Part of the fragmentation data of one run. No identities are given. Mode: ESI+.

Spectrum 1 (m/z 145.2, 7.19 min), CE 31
127.0=1.000 85.1=0.711 99.1=0.223 86.2=0.051 103.1=0.046 102.0=0.031 98.3=0.026

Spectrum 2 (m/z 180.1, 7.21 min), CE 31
163.1=1.000 162.1=0.635 133.1=0.566 134.1=0.528 151.0=0.365 152.1=0.266 161.1=0.166 135.1=0.117 132.2=0.064 145.1=0.057 105.1=0.051 150.3=0.042 137.1=0.037 123.1=0.031

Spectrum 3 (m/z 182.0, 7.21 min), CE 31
134.1=1.000 133.2=0.505 135.1=0.415 164.0=0.365 163.2=0.140 154.1=0.088 136.1=0.058 161.9=0.032 165.0=0.027 161.0=0.023 153.2=0.021

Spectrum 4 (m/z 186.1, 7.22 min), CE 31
170.1=1.000 169.1=0.711 167.1=0.643 110.1=0.483 168.3=0.430 143.0=0.192 123.2=0.170 157.1=0.165 120.1=0.149 151.1=0.129 139.1=0.124 104.1=0.118 95.0=0.103 140.2=0.075

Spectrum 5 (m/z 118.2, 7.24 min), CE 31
72.2=1.000 100.1=0.277 75.0=0.134 101.0=0.130 99.1=0.094 118.1=0.089 90.2=0.088 71.1=0.058 59.2=0.049 58.2=0.040 89.1=0.038 87.2=0.035 76.1=0.034 56.1=0.029

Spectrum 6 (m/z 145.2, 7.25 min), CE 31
127.0=1.000 85.1=0.818 99.1=0.218 86.1=0.047 103.2=0.044 102.0=0.036 98.2=0.022

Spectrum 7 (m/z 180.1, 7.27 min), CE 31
163.1=1.000 134.1=0.672 133.1=0.642 162.1=0.559 151.0=0.292 152.1=0.231 135.2=0.163 161.2=0.140 132.1=0.063 145.1=0.041 105.1=0.038 123.1=0.030 112.2=0.028 137.1=0.026

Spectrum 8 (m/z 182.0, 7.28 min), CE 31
134.1=1.000 133.2=0.507 135.1=0.423 164.0=0.415 163.2=0.154 154.2=0.088 136.2=0.065 153.0=0.040 162.0=0.035 165.1=0.028 161.0=0.023

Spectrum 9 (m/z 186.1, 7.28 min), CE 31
170.1=1.000 169.1=0.691 167.1=0.632 168.2=0.369 110.1=0.365 143.1=0.173 123.2=0.140 139.2=0.127 120.0=0.117 157.1=0.114 151.2=0.100 95.0=0.092 104.2=0.089 140.1=0.070

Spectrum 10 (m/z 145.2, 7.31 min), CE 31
127.0=1.000 85.1=0.941 99.1=0.210 86.1=0.058 103.1=0.045 102.0=0.034

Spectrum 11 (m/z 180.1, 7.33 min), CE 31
163.1=1.000 162.1=0.600 133.1=0.565 134.1=0.558 151.0=0.288 152.1=0.212 161.0=0.163 135.2=0.145 132.1=0.063 144.8=0.053 105.1=0.037 164.9=0.037 138.2=0.034 137.2=0.034

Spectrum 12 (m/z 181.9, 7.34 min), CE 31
134.2=1.000 133.1=0.475 135.1=0.412 164.0=0.293 163.2=0.130 154.2=0.087 136.1=0.064 162.1=0.031 153.1=0.031 165.0=0.024 161.0=0.020 140.2=0.020

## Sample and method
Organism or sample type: Rattus norvegicus
Instrument: Thermo Q Exactive Orbitrap
Material: brain tissue
Method: positive mode, reversed phase C18-PFP
Sample: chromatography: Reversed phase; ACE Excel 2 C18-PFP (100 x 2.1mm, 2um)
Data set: Cocaine administration and withdrawal
